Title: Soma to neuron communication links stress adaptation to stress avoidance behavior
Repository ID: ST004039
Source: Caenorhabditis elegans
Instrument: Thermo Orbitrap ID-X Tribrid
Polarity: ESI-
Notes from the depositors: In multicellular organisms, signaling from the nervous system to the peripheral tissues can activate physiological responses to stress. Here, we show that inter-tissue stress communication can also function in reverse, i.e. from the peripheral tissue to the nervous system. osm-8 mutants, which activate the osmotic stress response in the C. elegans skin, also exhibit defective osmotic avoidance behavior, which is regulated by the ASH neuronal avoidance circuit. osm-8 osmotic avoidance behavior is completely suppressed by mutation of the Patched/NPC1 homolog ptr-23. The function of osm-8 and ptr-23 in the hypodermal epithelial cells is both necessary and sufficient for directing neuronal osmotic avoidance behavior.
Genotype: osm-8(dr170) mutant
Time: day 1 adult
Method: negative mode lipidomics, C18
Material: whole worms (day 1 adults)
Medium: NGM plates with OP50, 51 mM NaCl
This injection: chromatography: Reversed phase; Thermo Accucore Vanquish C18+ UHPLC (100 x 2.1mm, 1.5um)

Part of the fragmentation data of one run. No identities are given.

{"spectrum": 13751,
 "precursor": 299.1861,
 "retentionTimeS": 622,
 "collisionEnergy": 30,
 "peak_list": [[59.0139,100],[217.0029,71],[237.1004,35],[299.1888,97]]}

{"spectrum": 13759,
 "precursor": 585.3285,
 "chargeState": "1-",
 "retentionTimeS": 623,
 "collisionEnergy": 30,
 "peak_list": [[159.0848,100],[160.0866,3],[569.2979,1]]}

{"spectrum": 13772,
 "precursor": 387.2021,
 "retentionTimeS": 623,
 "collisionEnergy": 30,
 "peak_list": [[59.0138,100],[82.9101,24],[99.0453,25],[141.0173,30],[387.2000,59]]}

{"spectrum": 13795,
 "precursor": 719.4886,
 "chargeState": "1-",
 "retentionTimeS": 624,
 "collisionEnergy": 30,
 "peak_list": [[143.1587,95],[147.1325,100],[311.3004,91],[433.1790,100]]}

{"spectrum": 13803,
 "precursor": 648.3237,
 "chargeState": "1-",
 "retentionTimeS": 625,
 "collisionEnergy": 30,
 "peak_list": [[98.4823,90],[151.1618,92],[277.1099,100]]}

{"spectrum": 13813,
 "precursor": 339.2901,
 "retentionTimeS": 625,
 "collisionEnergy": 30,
 "peak_list": [[237.2541,100]]}

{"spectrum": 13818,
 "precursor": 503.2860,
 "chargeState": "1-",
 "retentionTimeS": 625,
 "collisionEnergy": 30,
 "peak_list": [[59.0139,100],[87.0090,42],[92.0399,31],[280.0937,40],[436.6706,41]]}

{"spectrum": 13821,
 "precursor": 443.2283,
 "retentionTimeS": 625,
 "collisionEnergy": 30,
 "peak_list": [[59.0139,100],[97.0668,48],[100.0892,32],[113.0608,40]]}

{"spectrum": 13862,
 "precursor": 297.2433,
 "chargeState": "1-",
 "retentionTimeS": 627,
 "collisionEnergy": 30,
 "peak_list": [[59.0137,6],[297.2432,100]]}

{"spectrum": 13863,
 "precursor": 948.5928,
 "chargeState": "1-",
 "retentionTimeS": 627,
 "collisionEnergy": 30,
 "peak_list": [[141.0167,100],[179.1261,3],[241.2269,3],[303.2330,4]]}

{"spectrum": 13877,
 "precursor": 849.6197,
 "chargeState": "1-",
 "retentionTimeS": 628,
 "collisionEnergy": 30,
 "peak_list": [[99.0086,100],[121.0359,2],[234.0149,2],[460.6183,2]]}

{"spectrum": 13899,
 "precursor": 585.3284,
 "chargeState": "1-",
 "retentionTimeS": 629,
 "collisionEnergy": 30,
 "peak_list": [[67.3161,8],[80.4742,7],[85.3572,9],[128.5584,8],[159.0845,100],[223.4055,10],[549.3804,9]]}

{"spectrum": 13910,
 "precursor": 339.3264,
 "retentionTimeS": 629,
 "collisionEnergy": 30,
 "peak_list": [[59.0138,5],[96.0494,4],[193.8020,5],[276.8815,4],[339.3313,100]]}

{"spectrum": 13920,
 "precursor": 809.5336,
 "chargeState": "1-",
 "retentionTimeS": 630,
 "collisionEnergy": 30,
 "peak_list": [[295.2647,31],[303.2326,100],[510.0297,26],[543.1701,28],[809.5385,70]]}

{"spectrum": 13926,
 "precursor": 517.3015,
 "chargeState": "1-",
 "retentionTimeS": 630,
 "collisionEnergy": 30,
 "peak_list": [[59.0138,100],[99.0449,51],[147.8601,44],[268.9649,39],[407.1627,50]]}

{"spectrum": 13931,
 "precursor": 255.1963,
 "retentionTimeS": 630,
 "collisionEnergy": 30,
 "peak_list": [[167.1091,6],[255.1973,100]]}

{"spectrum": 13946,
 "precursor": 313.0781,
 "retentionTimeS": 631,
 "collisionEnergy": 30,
 "peak_list": [[59.0138,100],[87.0087,27],[91.0218,84],[134.8582,17]]}

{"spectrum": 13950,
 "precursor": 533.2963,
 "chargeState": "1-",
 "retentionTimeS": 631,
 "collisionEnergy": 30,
 "peak_list": [[59.0139,100],[78.9055,82],[91.9245,75],[115.8963,97],[198.8483,73],[358.7538,82]]}

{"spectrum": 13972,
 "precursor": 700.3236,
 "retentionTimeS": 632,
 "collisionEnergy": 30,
 "peak_list": [[239.2023,31],[241.2186,20],[251.2028,100],[269.2498,55],[275.9064,19],[281.2499,23],[312.2903,20]]}

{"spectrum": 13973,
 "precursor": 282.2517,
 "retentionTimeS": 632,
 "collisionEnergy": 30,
 "peak_list": [[51.2624,7],[64.1266,7],[68.1618,8],[68.3176,7],[79.2369,7],[83.7332,7],[117.4850,8],[282.2523,100]]}

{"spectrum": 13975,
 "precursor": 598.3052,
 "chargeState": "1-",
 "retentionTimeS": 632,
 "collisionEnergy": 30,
 "peak_list": [[67.3796,85],[81.3165,100],[129.1659,86],[176.6349,83],[234.6380,81]]}

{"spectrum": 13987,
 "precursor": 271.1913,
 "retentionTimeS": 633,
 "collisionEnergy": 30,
 "peak_list": [[59.0140,65],[73.0295,58],[87.0092,100],[247.8071,35],[271.1934,87]]}

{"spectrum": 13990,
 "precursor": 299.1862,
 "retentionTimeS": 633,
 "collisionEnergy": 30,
 "peak_list": [[59.0139,62],[87.0090,46],[113.0606,25],[113.9617,23],[124.0842,25],[156.8356,25],[217.0042,74],[299.1889,100]]}

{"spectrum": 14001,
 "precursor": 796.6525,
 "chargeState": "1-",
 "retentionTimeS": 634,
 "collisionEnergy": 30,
 "peak_list": [[122.9853,1],[168.0430,22],[722.6167,100],[723.6194,13]]}

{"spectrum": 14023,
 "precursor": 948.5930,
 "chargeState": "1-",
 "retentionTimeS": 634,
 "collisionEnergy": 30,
 "peak_list": [[141.0172,100],[217.0045,31],[274.9232,32],[282.6916,28]]}

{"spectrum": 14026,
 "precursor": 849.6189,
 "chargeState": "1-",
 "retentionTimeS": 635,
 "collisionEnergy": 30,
 "peak_list": [[99.0091,100],[260.1592,26]]}

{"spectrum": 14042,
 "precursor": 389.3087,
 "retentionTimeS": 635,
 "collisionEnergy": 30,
 "peak_list": [[55.2914,6],[56.5997,6],[59.0138,100],[87.0087,8],[103.5546,7],[137.6115,6]]}

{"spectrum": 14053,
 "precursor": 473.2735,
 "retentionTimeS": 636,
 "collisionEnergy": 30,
 "peak_list": [[57.8976,19],[59.0137,100],[87.0087,36],[143.0719,36]]}

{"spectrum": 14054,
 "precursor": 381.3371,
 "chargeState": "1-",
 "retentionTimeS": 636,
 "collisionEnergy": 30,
 "peak_list": [[71.4741,12],[175.0534,11],[213.6887,11],[381.3398,100]]}

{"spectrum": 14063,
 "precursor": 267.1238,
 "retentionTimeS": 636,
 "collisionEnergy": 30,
 "peak_list": [[81.9652,100],[125.1108,79],[192.0203,92]]}
